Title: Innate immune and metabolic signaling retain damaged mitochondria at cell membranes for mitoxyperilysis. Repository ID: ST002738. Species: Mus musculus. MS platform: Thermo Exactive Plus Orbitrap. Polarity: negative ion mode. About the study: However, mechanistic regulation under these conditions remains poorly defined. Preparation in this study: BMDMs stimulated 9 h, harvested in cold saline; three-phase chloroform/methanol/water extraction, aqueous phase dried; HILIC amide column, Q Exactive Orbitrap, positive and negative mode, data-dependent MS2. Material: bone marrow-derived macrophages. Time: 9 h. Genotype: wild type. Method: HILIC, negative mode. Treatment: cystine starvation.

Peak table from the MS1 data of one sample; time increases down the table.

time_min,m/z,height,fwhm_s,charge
9.05,142.0332,4.3e4,17,-
9.05,124.9914,4.1e4,22,-
9.09,271.0407,6.2e4,71,-
9.13,321.0914,3.4e5,12,1
9.13,172.9914,2.7e5,27,-
9.13,108.9019,1.2e5,17,-
9.13,110.8990,7.5e4,44,-
9.13,357.0679,6.1e4,10,-
9.13,700.5314,3.9e4,66,-
9.13,287.1036,3.5e4,15,-
9.17,70.9457,1.3e5,12,-
9.17,72.9428,1.0e5,15,-
9.17,117.0346,5.4e4,10,-
9.17,418.0688,5.4e4,12,-
9.17,158.0611,5.2e4,12,-
9.17,317.0600,4.9e4,20,-
9.17,74.0058,4.0e4,15,-
9.21,486.1832,1.5e5,10,-
9.21,259.1119,1.4e5,15,-
9.21,171.0597,8.5e4,15,-
9.21,193.0485,7.3e4,12,-
9.21,344.0767,6.1e4,15,-
9.21,62.0481,3.6e4,10,-
9.25,201.1132,4.3e5,15,-
9.25,391.0500,3.6e5,12,1
9.25,202.0277,3.0e5,39,1
9.25,396.0871,2.5e5,15,1
9.25,74.0067,1.9e5,15,-
9.25,575.1821,1.1e5,12,-
9.25,136.0404,8.4e4,39,-
9.25,433.0167,7.7e4,12,-
9.25,667.1912,7.0e4,10,-
9.25,329.0727,6.5e4,10,-
9.25,247.1183,6.0e4,10,-
9.25,159.0412,3.7e4,66,-
9.29,138.0561,9.9e5,49,1
9.29,157.0506,1.9e5,10,-
9.29,883.5385,1.9e5,78,1
9.29,887.5696,1.8e5,83,-
9.29,99.0451,1.1e5,20,-
9.29,88.0039,1.1e5,17,-
9.29,143.0713,8.4e4,22,-
9.29,137.0244,8.2e4,76,-
9.29,623.4180,7.8e4,12,1
9.29,275.1034,6.6e4,17,-
9.29,271.1658,5.7e4,12,-
9.29,165.0193,5.6e4,34,-
9.29,152.9958,5.5e4,49,-
9.29,248.9973,5.5e4,27,-
9.29,255.0875,5.4e4,10,-
9.29,216.0625,4.7e4,76,-
9.29,243.1600,4.4e4,46,-
9.29,118.9327,4.2e4,51,-
9.29,116.0354,4.2e4,108,-
9.29,233.1029,4.1e4,37,-
9.29,175.0611,3.7e4,52,-
9.29,119.9760,3.6e4,168,-
9.29,270.0077,3.6e4,17,-
9.29,99.9257,3.5e4,51,-
9.33,111.0200,6.0e5,24,-
9.33,248.0799,5.7e5,17,2
9.33,861.5545,5.1e5,34,1
9.33,158.0459,4.5e5,54,-
9.33,288.1273,4.3e5,27,1
9.33,131.0350,3.1e5,71,-
9.33,187.0976,2.7e5,37,-
9.33,172.0979,1.9e5,15,-
9.33,859.5392,1.5e5,32,1
9.33,82.9539,1.1e5,91,-
9.33,857.5233,1.1e5,71,1
9.33,72.9927,1.0e5,44,-
9.33,158.9391,9.4e4,44,-
9.33,118.9695,8.6e4,10,-
9.33,305.0964,8.4e4,27,-
9.33,324.1040,7.8e4,29,-
9.33,334.1329,5.9e4,20,-
9.33,96.9600,5.7e4,44,-
9.33,96.9766,5.1e4,27,-
9.33,186.9779,4.8e4,32,-
9.33,215.1287,4.6e4,93,-
9.33,645.4513,4.5e4,105,-
9.33,227.1288,3.9e4,154,-
9.33,79.9571,3.7e4,20,-
9.37,131.0714,7.6e5,17,-
9.37,145.0507,1.8e5,20,-
9.37,328.7565,1.8e5,41,-
9.37,137.0356,1.7e5,17,-
9.37,345.0680,1.6e5,17,-
9.37,444.6737,7.6e4,29,-
9.37,152.9395,6.6e4,56,-
9.37,124.0074,5.2e4,32,-
9.37,347.0651,4.6e4,20,-
9.37,249.0775,4.0e4,15,-
9.37,156.8777,3.8e4,32,-
9.37,216.1062,3.7e4,29,-
9.37,199.0070,3.6e4,151,-
9.41,268.8008,1.1e6,41,-
9.41,119.9470,7.9e5,63,-
9.41,270.7978,7.1e5,41,-
9.41,266.8037,6.5e5,41,-
9.41,835.5368,5.0e5,27,1
9.41,208.8452,3.7e5,44,-
9.41,833.5213,3.2e5,24,-
9.41,326.7595,2.0e5,41,-
9.41,121.9440,2.0e5,59,-
9.41,559.3048,1.3e5,10,-
9.41,113.0244,1.0e5,39,-
9.41,438.1704,9.8e4,20,-
9.41,384.7181,9.7e4,44,-
9.41,386.7152,8.9e4,41,-
9.41,297.0857,5.6e4,22,-
9.41,388.7123,5.2e4,44,-
9.41,291.0808,5.0e4,12,-
9.41,502.6322,5.0e4,37,-
9.41,84.9510,4.4e4,74,-
9.41,504.6291,3.9e4,27,-
9.41,282.7776,3.5e4,46,-
9.45,152.8838,1.1e6,44,-
9.45,159.0663,2.8e5,22,-
9.45,97.0658,1.5e5,10,-
9.45,101.0244,1.4e5,54,-
9.45,537.3191,1.2e5,15,-
9.45,330.7536,8.5e4,39,-
9.45,613.2330,5.9e4,10,-
9.45,452.2586,5.2e4,10,-
9.45,356.0936,5.2e4,142,-
9.45,385.0995,4.7e4,27,-
9.45,323.1069,4.5e4,20,-
9.45,805.4907,4.4e4,17,1
9.45,500.6351,4.1e4,29,-
9.45,281.1028,3.9e4,47,-
9.45,273.0914,3.5e4,12,-
9.49,277.1192,4.5e5,17,1
9.49,557.2892,4.2e5,12,1
9.49,134.0612,2.8e5,15,-
9.49,535.3035,2.4e5,15,1
9.49,807.5063,1.8e5,20,1
9.49,130.9573,7.4e4,68,-
9.49,202.0907,7.2e4,39,-
9.49,400.1015,5.9e4,71,-
9.49,446.6709,5.3e4,41,-
9.49,382.7212,4.7e4,39,-
9.54,210.8423,5.4e5,41,-
9.54,154.8808,3.6e5,29,-
9.54,531.2723,2.3e5,12,1
9.54,272.7947,2.1e5,41,-
9.54,533.2878,2.0e5,15,1
9.54,398.1043,1.3e5,86,-
9.54,324.7624,1.2e5,41,-
9.54,241.0723,8.5e4,17,-
9.54,98.0247,7.5e4,27,-
9.54,182.0459,7.2e4,12,-
9.54,442.6767,7.1e4,24,-
9.54,189.1132,7.0e4,49,-
9.54,243.0442,6.8e4,17,-
9.54,459.1657,5.6e4,19,-
9.54,404.1860,5.5e4,29,-
9.54,214.0276,4.4e4,10,-
9.54,523.3038,4.3e4,15,-
9.54,202.0470,3.9e4,56,-
9.54,314.0832,3.8e4,76,-
9.58,349.1059,5.0e5,15,1
9.58,511.3038,3.0e5,12,1
9.58,173.0819,2.7e5,64,-
9.58,275.1069,2.6e5,22,-
9.58,212.8393,2.4e5,46,-
9.58,233.0931,2.2e5,12,-
9.58,337.0394,2.2e5,12,-
9.58,366.1341,1.6e5,10,-
9.58,274.1115,1.1e5,27,-
9.58,246.0963,1.1e5,10,-
9.58,529.2564,9.8e4,12,-
9.58,342.0771,9.6e4,15,-
9.58,194.9059,7.2e4,19,-
9.58,286.7717,6.9e4,44,-
9.58,153.9816,6.3e4,81,-
9.58,864.5742,6.3e4,34,-
9.58,311.0834,6.2e4,19,-
9.58,453.1767,6.0e4,7,-
9.58,171.8321,5.5e4,44,-
9.58,214.8364,5.4e4,41,-
9.58,495.1422,5.0e4,27,-
9.58,818.4753,4.8e4,44,-
9.58,317.1540,4.8e4,17,-
9.58,217.0652,4.6e4,19,-
9.58,128.9992,4.5e4,81,-
9.58,295.0516,4.3e4,29,-
9.58,208.0613,4.2e4,61,-
9.58,599.8293,4.2e4,182,-
9.58,301.1209,4.2e4,83,-
9.58,215.0673,4.0e4,83,-
9.58,274.7919,3.9e4,44,-
9.62,204.0666,3.6e5,27,1
9.62,211.1087,2.7e5,12,-
9.62,567.2476,2.4e5,12,1
9.62,300.0393,1.3e5,49,-
9.62,398.2659,1.2e5,12,-
9.62,293.0544,9.2e4,64,-
9.62,164.0717,8.4e4,12,-
9.62,199.1088,7.8e4,15,-
